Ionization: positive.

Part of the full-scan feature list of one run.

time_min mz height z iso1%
15.58 653.538 4.3e1 - -
15.59 549.501 1.6e2 - -
15.59 489.406 1.6e2 - -
15.59 587.506 1.1e2 - -
15.59 513.414 1.1e2 - -
15.59 421.350 1.1e2 - -
15.59 476.408 1.1e2 - -
15.59 555.462 1.1e2 - -
15.59 618.574 1.0e2 - -
15.59 703.538 6.3e1 - -
15.59 145.954 5.8e1 - -
15.59 415.305 5.0e1 - -
15.59 383.332 4.1e1 - -
15.60 576.532 1.6e2 - -
15.60 527.431 1.2e2 - -
15.60 616.461 7.4e1 - -
15.60 666.664 4.4e1 - -
15.60 707.488 4.2e1 - -
15.61 521.471 1.5e2 - -
15.61 566.555 1.4e2 - -
15.61 580.557 1.4e2 - -
15.61 571.471 1.4e2 - -
15.61 540.540 1.0e2 - -
15.61 568.572 9.4e1 - -
15.61 464.403 9.3e1 - -
15.61 409.346 9.1e1 - -
15.61 366.316 7.5e1 - -
15.61 676.659 7.1e1 - -
15.61 760.576 6.1e1 - -
15.61 339.268 5.4e1 - -
15.61 420.343 4.9e1 - -
15.61 528.545 4.3e1 - -
15.61 639.653 4.1e1 - -
15.61 458.460 3.5e1 - -
15.62 531.446 1.4e2 - -
15.62 498.396 1.1e2 - -
15.62 615.497 1.1e2 - -
15.62 512.413 1.1e2 - -
15.62 419.338 9.3e1 - -
15.62 469.439 8.9e1 - -
15.62 553.439 8.4e1 - -
15.62 474.381 7.7e1 - -
15.62 624.618 7.6e1 - -
15.62 456.440 6.9e1 - -
15.62 384.350 4.8e1 - -
15.63 552.529 1.7e2 - -
15.63 527.424 1.1e2 - -
15.63 486.389 6.0e1 - -
15.63 393.314 5.1e1 - -
15.63 541.554 4.7e1 - -
15.63 368.299 3.8e1 - -
15.64 463.393 1.5e2 - -
15.64 535.487 1.5e2 - -
15.64 423.354 1.5e2 - -
15.64 517.441 1.3e2 - -
15.64 634.613 1.0e2 - -
15.64 512.514 9.9e1 1 48
15.64 656.536 8.0e1 - -
15.64 284.911 7.5e1 - -
15.64 640.558 7.3e1 - -
15.64 645.555 6.9e1 - -
15.64 431.325 6.4e1 - -
15.64 145.959 5.4e1 - -
15.64 751.517 4.5e1 - -
15.64 444.339 4.5e1 - -
15.64 313.235 4.1e1 - -
15.64 327.261 3.6e1 - -
15.64 557.467 1.2e2 - -
15.64 622.611 1.1e2 - -
15.64 602.539 1.1e2 - -
15.64 539.516 1.1e2 - -
15.64 498.494 1.0e2 - -
15.64 497.374 5.7e1 - -
15.64 455.341 5.6e1 - -
15.64 790.586 5.4e1 - -
15.64 650.531 4.2e1 - -
15.65 588.530 1.3e2 - -
15.65 594.589 1.2e2 - -
15.65 490.408 1.1e2 - -
15.65 457.348 8.2e1 - -
15.65 746.566 8.0e1 - -
15.65 581.562 7.7e1 - -
15.65 472.363 4.3e1 - -
15.65 103.957 3.7e1 - -
15.65 367.313 3.7e1 - -
15.66 573.484 1.7e2 - -
15.66 592.560 1.4e2 - -
15.66 542.433 1.2e2 - -
15.66 498.501 9.4e1 - -
15.66 540.437 8.5e1 - -
15.66 488.393 8.0e1 - -
15.66 554.451 7.2e1 - -
15.66 525.402 6.3e1 - -
15.66 514.527 4.3e1 - -
15.66 361.247 3.8e1 - -
15.67 445.332 1.4e2 - -
15.67 509.471 1.4e2 - -
15.67 526.423 1.3e2 - -
15.67 438.375 1.1e2 - -
15.67 641.550 6.9e1 - -
15.67 666.549 4.2e1 - -
15.67 165.992 4.2e1 - -
15.67 327.265 4.0e1 - -
15.67 383.325 3.3e1 - -
15.68 338.339 1.4e2 1 31
15.68 658.510 1.3e2 - -
15.68 462.388 7.5e1 - -
15.69 526.528 1.3e2 - -
15.69 513.413 1.1e2 - -
15.69 596.602 9.5e1 - -
15.69 657.541 8.4e1 - -
15.69 658.633 6.3e1 - -
15.69 351.269 5.8e1 - -
15.69 790.597 5.2e1 - -
15.69 625.643 4.0e1 - -
15.69 453.784 3.9e1 - -
15.69 103.959 3.2e1 - -
15.69 551.511 1.7e2 - -
15.69 549.497 1.6e2 - -
15.69 580.559 1.4e2 - -
15.69 604.566 1.3e2 - -
15.69 648.623 1.0e2 - -
15.69 512.407 1.0e2 - -
15.69 660.498 6.2e1 - -
15.69 384.345 5.9e1 - -
15.69 747.565 4.6e1 - -
15.69 688.521 4.0e1 - -
15.70 565.535 1.2e2 - -
15.70 625.521 8.7e1 - -
15.70 502.424 8.5e1 - -
15.70 619.584 6.9e1 - -
15.70 616.458 6.8e1 - -
15.70 654.572 6.2e1 - -
15.70 434.353 5.8e1 - -
15.70 555.563 5.4e1 - -
15.70 707.512 5.4e1 - -
15.70 541.544 5.4e1 - -
15.70 420.340 4.8e1 - -
15.70 499.508 3.8e1 - -
15.71 459.352 1.3e2 - -
15.71 634.612 1.1e2 - -
15.71 182.962 9.2e1 - -
15.71 471.361 8.4e1 - -
15.71 429.314 6.2e1 - -
15.71 223.987 6.1e1 - -
15.71 415.294 5.6e1 - -
15.71 730.559 4.4e1 - -
15.71 217.101 4.3e1 - -
15.72 506.455 1.5e2 - -
15.72 492.439 1.4e2 - -
15.72 484.480 8.7e1 - -
15.72 397.343 6.3e1 - -
15.72 652.563 5.5e1 - -
15.72 663.446 3.9e1 - -
15.73 580.571 1.4e2 - -
15.73 602.551 1.3e2 - -
15.73 620.596 1.3e2 - -
15.73 591.541 1.2e2 - -
15.73 476.401 1.1e2 - -
15.73 585.492 1.1e2 - -
15.73 660.628 8.0e1 - -
15.73 450.395 8.0e1 - -
15.73 662.643 7.3e1 - -
15.73 630.476 6.0e1 - -
15.73 486.381 5.5e1 - -
15.73 725.606 4.8e1 - -
15.74 576.533 1.7e2 - -
15.74 618.581 1.3e2 - -
15.74 467.422 1.3e2 - -
15.74 575.518 1.1e2 - -
15.74 443.335 1.1e2 - -
15.74 668.577 6.8e1 - -
15.74 674.636 6.7e1 - -
15.74 353.282 6.3e1 - -
15.74 652.656 6.0e1 - -
15.74 406.332 4.5e1 - -
15.74 417.314 4.2e1 - -
15.74 678.244 4.2e1 - -
15.74 440.359 1.7e2 - -
15.74 512.509 1.1e2 - -
15.74 642.550 1.1e2 - -
15.74 670.295 5.5e1 - -
15.74 514.534 4.6e1 - -
15.74 751.509 4.0e1 - -
15.75 435.366 1.5e2 - -
15.75 513.418 1.4e2 - -
15.75 559.484 1.3e2 - -
15.75 622.620 1.0e2 - -
15.75 436.368 8.7e1 - -
15.75 462.382 8.3e1 - -
15.75 689.656 3.6e1 - -
15.76 529.434 1.7e2 - -
15.76 553.535 1.0e2 - -
15.76 569.475 9.9e1 - -
15.76 349.272 5.8e1 - -
15.76 788.595 3.6e1 - -
15.77 574.521 1.6e2 - -
15.77 600.511 1.6e2 - -
15.77 587.500 1.4e2 - -
15.77 540.432 1.0e2 - -
